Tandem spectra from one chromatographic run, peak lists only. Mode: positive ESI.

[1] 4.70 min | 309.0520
strong (>30%): 265.069 193.049 149.026
medium (5-30%): 293.091 291.193 269.095 268.112 267.071 266.078 265.094 253.099 251.142 227.084 226.055 209.074 194.052 150.023 121.025
weak (<5%): 271.095 263.091 185.112 167.027

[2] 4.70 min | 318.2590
strong (>30%): 281.096 256.265 219.091 212.237
medium (5-30%): 283.202 281.189 281.058 280.081 279.115 279.083 279.053 278.898 277.074 240.208 240.066 239.077 235.101 233.071 213.239 191.060 181.034 156.980

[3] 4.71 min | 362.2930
strong (>30%): 347.176 325.086 323.143 316.127 301.173 300.291
medium (5-30%): 345.157 344.253 343.159 321.159 321.118 320.170 319.018 317.167 301.296 299.149 283.064 281.051 262.974 256.269 227.068 216.130

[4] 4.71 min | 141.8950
strong (>30%): 103.956 102.014
medium (5-30%): 130.079 128.059 127.049 117.072 115.056 105.068 103.055 62.932 60.984
weak (<5%): 121.966 120.030 113.043 104.960 100.958 91.060

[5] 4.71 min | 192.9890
strong (>30%): 149.023
medium (5-30%): 150.029 121.029 113.964
weak (<5%): 178.078 155.981 154.079 152.054 151.056 149.093 141.080 122.036 93.035 72.936 65.040

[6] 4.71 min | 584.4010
strong (>30%): 565.398 497.270 486.224 480.162 407.184 315.230 305.146 301.109 254.043 253.111 216.121 159.066 152.046
medium (5-30%): 566.275 532.315 484.170 456.934 420.187 411.132 369.201 335.171 238.064

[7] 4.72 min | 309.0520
strong (>30%): 265.068 227.039 193.049 149.026
medium (5-30%): 294.224 281.080 271.111 269.095 268.122 268.066 267.089 267.064 266.102 265.168 263.084 253.103 227.090 224.117 177.007 172.995 159.116 149.017

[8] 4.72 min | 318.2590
strong (>30%): 303.194 281.096 279.087 219.093
medium (5-30%): 299.200 289.092 281.109 280.091 280.037 279.123 277.140 263.090 256.263 247.169 239.090 239.054 237.136 237.107 224.155 212.233 147.076 119.084

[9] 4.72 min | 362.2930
strong (>30%): 347.187 345.161 345.136 345.098 329.156 325.122 323.133 321.079 319.188 317.171 306.201 301.177 300.285 281.123 281.083 281.049 275.118 107.085
medium (5-30%): 347.211 324.122 263.088 219.224

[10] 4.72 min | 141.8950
strong (>30%): 103.958 102.013
medium (5-30%): 130.077 129.071 117.075 115.056 115.038 60.987
weak (<5%): 128.066 121.968 120.022 117.065 116.065 116.055 105.075 103.016 91.053

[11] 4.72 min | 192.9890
strong (>30%): 149.023 113.963
medium (5-30%): 182.110 180.092 179.083 178.077 169.097 166.132 159.085 155.994 153.091 152.005 151.059 151.048 151.037 121.029 110.006 109.947 107.089 105.067 77.041 72.938

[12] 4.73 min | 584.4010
strong (>30%): 569.305 566.120 551.311 547.197 546.262 545.230 529.257 526.127 443.191 391.065 389.185 383.211 383.150 373.226 371.212 367.133 349.129 323.173 283.059 227.036 217.119 209.028

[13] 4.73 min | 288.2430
strong (>30%): 273.185 251.053 250.052 250.030 249.198 249.051 247.086 247.045 246.076 242.251 229.086 210.033 209.032 206.913 202.106 201.127 201.086 192.040 188.906 181.055 162.986 149.104

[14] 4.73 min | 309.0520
strong (>30%): 227.038
medium (5-30%): 293.209 269.095 268.113 265.073 245.047 231.033 229.039 229.026 228.036 227.084 226.041 225.034 225.017 209.028 181.032 149.023
weak (<5%): 272.146 271.111 227.102 223.010 179.016

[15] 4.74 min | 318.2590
strong (>30%): 303.151 289.081 281.092 279.118 279.101 279.080 276.065 239.098 224.141 159.120 157.101
medium (5-30%): 303.194 300.228 299.185 285.189 272.157 264.942 252.190 239.035 175.118 131.944 125.977

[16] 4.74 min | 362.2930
strong (>30%): 347.172
medium (5-30%): 345.241 332.114 325.158 325.093 323.148 322.085 321.165 321.126 320.110 319.153 315.144 311.165 305.135 301.176 299.162 281.092 265.196 175.011 159.127 136.083 108.060

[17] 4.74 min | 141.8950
strong (>30%): 103.955 102.013
medium (5-30%): 129.074 128.059 120.023 117.071 115.056 100.959 60.983
weak (<5%): 130.080 127.057 120.016 115.047 108.921 105.064 103.052 103.017 102.097 89.041 62.929

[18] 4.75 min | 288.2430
strong (>30%): 273.181 271.174 269.200 251.055 250.055 243.173 222.962 206.999 205.908 204.953 201.081 188.906 187.115 185.924 169.097 165.069 149.099 145.099 133.925 111.044 106.086 89.080

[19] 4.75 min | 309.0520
strong (>30%): 227.038
medium (5-30%): 293.215 291.199 271.110 269.099 268.113 267.119 267.066 263.169 253.103 251.042 229.038 228.038 227.081 225.018 224.147 209.035 197.024 193.046 185.096 181.029 149.024

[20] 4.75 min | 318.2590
strong (>30%): 303.122 281.097 279.092 278.048 277.140 277.098 267.058 256.268 239.042 237.069 197.130 192.838
medium (5-30%): 300.205 299.203 289.081 281.181 278.091 261.083 257.186 233.112 213.040 125.058

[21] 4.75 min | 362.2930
strong (>30%): 362.297 347.192 347.174 345.241 345.173 344.083 325.167 323.186 323.148 323.129 323.044 321.165 317.206 317.169 287.165 284.116 281.194 279.066 265.137 245.099 212.234 182.054

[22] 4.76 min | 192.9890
strong (>30%): 113.964 72.937
medium (5-30%): 191.086 179.083 169.068 165.065 155.030 154.021 151.077 151.053 150.025 149.025 149.016 135.049 135.041 133.060 121.022 120.084 96.961 93.073 86.954 70.959

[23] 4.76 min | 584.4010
strong (>30%): 569.307 568.266 567.332 545.223 544.091 543.317 539.177 527.228 502.019 494.189 388.096 367.161 366.146 339.112 327.150 325.228 227.164 227.130 227.054 220.042 204.019 146.070

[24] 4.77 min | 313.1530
strong (>30%): 299.211 298.135 297.181 295.106 271.164 271.149 271.115 269.203 253.189 253.100 234.106 229.159 225.113 215.141 212.099 205.136 161.058 159.080 131.083 104.903
medium (5-30%): 273.181 251.073

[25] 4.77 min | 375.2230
strong (>30%): 357.246 339.230 337.193 336.186 335.178 333.164 295.042 293.218 157.098 133.100
medium (5-30%): 357.163 337.146 335.149 333.181 329.246 321.218 319.181 317.162 296.004 293.048 280.182 107.086

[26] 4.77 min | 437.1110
strong (>30%): 419.110 275.094
medium (5-30%): 422.150 421.297 421.198 421.174 421.121 420.117 419.210 398.160 357.117 314.078 276.097 265.194 157.116 147.115 147.046 135.117 124.041 123.121 119.083 119.049

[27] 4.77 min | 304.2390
strong (>30%): 304.235 287.204 286.178 268.222 267.088 241.023 213.054 121.027
medium (5-30%): 289.170 287.179 286.144 267.068 265.045 259.169 211.110 209.119 201.129 184.996 175.109 174.106 119.088 94.075

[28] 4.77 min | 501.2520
strong (>30%): 501.246
weak (<5%): 486.209 485.201 455.205 441.226 255.210 253.196 203.051

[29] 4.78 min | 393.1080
strong (>30%): 353.189 353.163 351.170
medium (5-30%): 365.133 355.159 355.120 354.193 352.185 349.156 347.184 335.182 333.170 331.008 319.146 305.144 295.044 231.100 197.076 174.062 159.112 135.086 79.053

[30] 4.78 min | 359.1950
strong (>30%): 359.191 341.151 321.161 321.126 321.096 321.044 319.105 296.165 226.216 201.169
medium (5-30%): 341.192 323.142 322.102 303.190 303.116 300.080 299.158 279.059 227.142 212.246 164.087 107.090

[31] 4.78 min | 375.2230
strong (>30%): 337.197 335.179 333.162 295.007
medium (5-30%): 360.186 357.251 337.154 336.182 336.153 335.135 334.162 334.139 333.125 333.063 319.188 315.165 301.181 293.046 290.025 207.096 195.103 135.076

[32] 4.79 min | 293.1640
strong (>30%): 255.119 254.093 253.102
medium (5-30%): 277.210 277.121 275.198 255.081 254.111 253.052 252.061 251.082 251.047 213.067 210.035 209.059 177.132 154.083 151.112 149.095 148.122 145.108 131.084

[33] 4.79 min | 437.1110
strong (>30%): 421.235 421.161 419.333 419.253 419.197 419.159 419.119 417.204 399.151 396.168 395.116 377.198 355.149 353.141 352.975 276.108 275.097 258.079 147.122 130.980
medium (5-30%): 409.189 275.077

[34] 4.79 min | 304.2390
strong (>30%): 267.071 267.002 265.100 213.055 122.082
medium (5-30%): 267.117 266.060 266.034 265.045 263.087 243.173 243.123 235.045 228.087 225.084 223.868 179.097 165.091 159.078 136.083 121.027 118.976

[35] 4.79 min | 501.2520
strong (>30%): 501.245
weak (<5%): 485.311 485.209 483.263 483.226 483.157 467.319 462.177 462.082 461.264 457.306 443.286 429.200 397.229 314.270 279.062 255.207 250.046 203.052 192.044 173.121 137.060

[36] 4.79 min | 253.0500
strong (>30%): 238.127 238.092 237.158 237.115 225.169 224.137 211.170 211.150 211.081 209.134 198.100 197.131 197.074 187.110 182.107 172.079 170.990 167.031 145.095 143.089 107.088 105.068

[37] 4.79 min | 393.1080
strong (>30%): 377.194 353.216 353.187 353.166 351.177 337.199
medium (5-30%): 375.214 355.210 353.059 352.180 351.139 349.154 348.162 347.175 333.206 333.160 329.140 319.188 291.179 271.096 198.127 143.088

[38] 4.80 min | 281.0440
strong (>30%): 243.082 243.070 225.071 193.056
medium (5-30%): 279.094 270.072 268.075 265.098 241.095 241.057 239.086 237.104 221.128 219.095 213.891 202.050 199.097 196.116 195.064 157.960 142.070 111.968

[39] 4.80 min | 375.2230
strong (>30%): 337.195
medium (5-30%): 369.193 359.187 355.207 338.199 337.154 335.177 334.170 333.162 319.197 319.176 319.142 301.176 295.148 292.040 237.104 227.087
weak (<5%): 361.200 338.166 332.123 291.105 179.075

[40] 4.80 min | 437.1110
strong (>30%): 420.113 412.171 399.142 398.123 397.259 397.208 396.184 395.238 395.199 380.137 369.192 361.149 356.971 353.253 353.149 351.181 348.136 324.999 301.803 227.059 207.069 197.075

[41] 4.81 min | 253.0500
strong (>30%): 243.064 239.139 238.122 237.077 220.096 219.098 215.092 215.083 213.074 212.044 212.019 211.151 211.049 197.094 197.074 187.115 183.092 173.132 155.090 144.061 144.042 143.085

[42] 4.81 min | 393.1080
strong (>30%): 377.232 377.183 355.187 354.198 353.221 353.171 353.150 351.206 351.173 333.159 317.192 313.169
medium (5-30%): 379.218 375.234 375.193 352.272 349.284 337.198 310.131 289.090 266.932 170.994

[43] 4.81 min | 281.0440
strong (>30%): 243.081 225.067
medium (5-30%): 265.106 263.086 241.149 241.107 241.061 240.119 240.094 239.186 239.057 227.129 223.158 213.887 213.084 212.139 202.053 199.056 197.037 195.059 172.858 120.163

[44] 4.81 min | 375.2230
strong (>30%): 337.193 337.161 335.177
medium (5-30%): 361.209 358.274 356.129 341.177 338.197 337.144 336.181 335.160 335.139 334.946 334.166 333.174 320.116 319.176 263.180 261.105 255.118 237.104 121.099

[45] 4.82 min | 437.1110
strong (>30%): 421.182 420.188 419.172 419.109 399.147 397.188 396.276 396.169 357.971 356.247 355.156 354.120 351.175 310.149 299.186 279.022 266.134 259.068 196.033 133.109 116.106 99.048

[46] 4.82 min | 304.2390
strong (>30%): 286.181 88.022
medium (5-30%): 289.181 288.187 287.179 267.119 267.081 263.086 262.104 261.123 249.152 241.161 240.177 226.050 209.041 193.122 187.922 185.930 183.929 160.072 147.079 122.085

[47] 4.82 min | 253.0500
strong (>30%): 215.083 213.110 212.993 197.136 172.995 171.022 153.064 143.087 135.089
medium (5-30%): 239.139 237.073 225.156 213.062 211.123 210.136 201.042 197.075 185.076 181.908 173.162 155.088 102.998

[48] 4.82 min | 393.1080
strong (>30%): 355.177 353.178 351.157 333.158
medium (5-30%): 376.262 376.245 365.130 356.160 354.157 354.129 354.106 353.222 351.184 349.159 338.991 337.201 335.190 313.132 310.996 273.029 185.132 171.121

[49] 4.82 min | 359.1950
strong (>30%): 354.300 345.220 345.166 341.187 329.161 321.100 321.079 319.150 319.098 319.077 318.088 317.097 310.143 291.060 279.121 278.066 277.169 273.170 224.117 205.122 189.124 130.066

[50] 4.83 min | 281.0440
strong (>30%): 262.252 250.255 243.079
medium (5-30%): 263.259 252.264 226.060 225.106 225.070 220.199 213.889 210.076 202.053 199.021 133.101

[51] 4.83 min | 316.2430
strong (>30%): 298.274 280.264
medium (5-30%): 299.277 281.265 262.254 250.252 95.086
weak (<5%): 300.278 268.265 263.239 252.268 251.249 245.225 121.102 119.087 109.101 81.070 60.045

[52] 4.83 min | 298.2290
strong (>30%): 280.264
medium (5-30%): 281.272 281.257 268.266 263.234 262.253 250.257 238.252
weak (<5%): 269.271 95.085 81.071

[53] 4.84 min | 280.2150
strong (>30%): 262.252 250.255 201.047
medium (5-30%): 133.102

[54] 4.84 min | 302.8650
strong (>30%): 288.191 287.174 287.158 286.180 285.181 285.080 265.098 264.058 259.168 242.238 232.075 231.133 224.026 219.063 203.174 183.934 179.107 165.062 122.084 88.022
medium (5-30%): 172.856 165.051

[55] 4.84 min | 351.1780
strong (>30%): 337.200 337.172 337.156 335.179 333.158 323.100 322.107 311.077 309.161 285.056 254.867 215.006 185.010 170.998 170.004 165.054 143.084 124.992
medium (5-30%): 334.218 278.176 197.132 154.997

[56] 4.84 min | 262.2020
strong (>30%): 245.226 245.114 225.041 224.059 223.056 220.203 217.159 207.098 207.009 206.202 205.080 191.072 191.026 182.974 165.061 162.129 144.080 135.116 119.087 118.983 107.087 91.057

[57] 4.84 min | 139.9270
strong (>30%): 102.013
medium (5-30%): 128.062 120.022 115.054 100.958 99.959 98.958 60.988
weak (<5%): 127.052 122.020 117.059 116.969 116.068 116.056 114.049 99.007 98.967 97.957 70.064

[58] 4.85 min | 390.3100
strong (>30%): 351.162 350.155 349.148
medium (5-30%): 375.207 357.217 353.175 352.188 352.165 349.202 347.179 333.158 333.144 332.139 331.144 314.156 243.065 237.057 193.056
weak (<5%): 373.197 331.174 301.168 238.164

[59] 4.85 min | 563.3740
strong (>30%): 547.289 546.313 543.532 531.290 529.310 486.109 416.089 367.135 350.685 348.127 337.216 333.141 309.081 294.134 293.042 252.156 245.084 243.138 211.150 185.068 162.138 147.044

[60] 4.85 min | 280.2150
strong (>30%): 201.047
medium (5-30%): 280.214 264.205 263.258 263.237 262.261 262.245 250.254 248.072 243.251 243.084 240.898 239.091 227.072 223.165 219.095 213.890 202.050 190.877 159.120 131.084 81.073

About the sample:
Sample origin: Lecanicillium psalliotae
Acquired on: Xevo TQ MS
Study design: Pure cultures of the hyperparasitic fungus Lecanicillium psalliotae were grown on different solid substrates (oats, brown rice, white rice, coffee) to compare their metabolite profiles. Runs include blanks and a pooled QC.
Medium: brown rice
Strain: H35
Study: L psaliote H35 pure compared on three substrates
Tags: Hyperparasite fungi
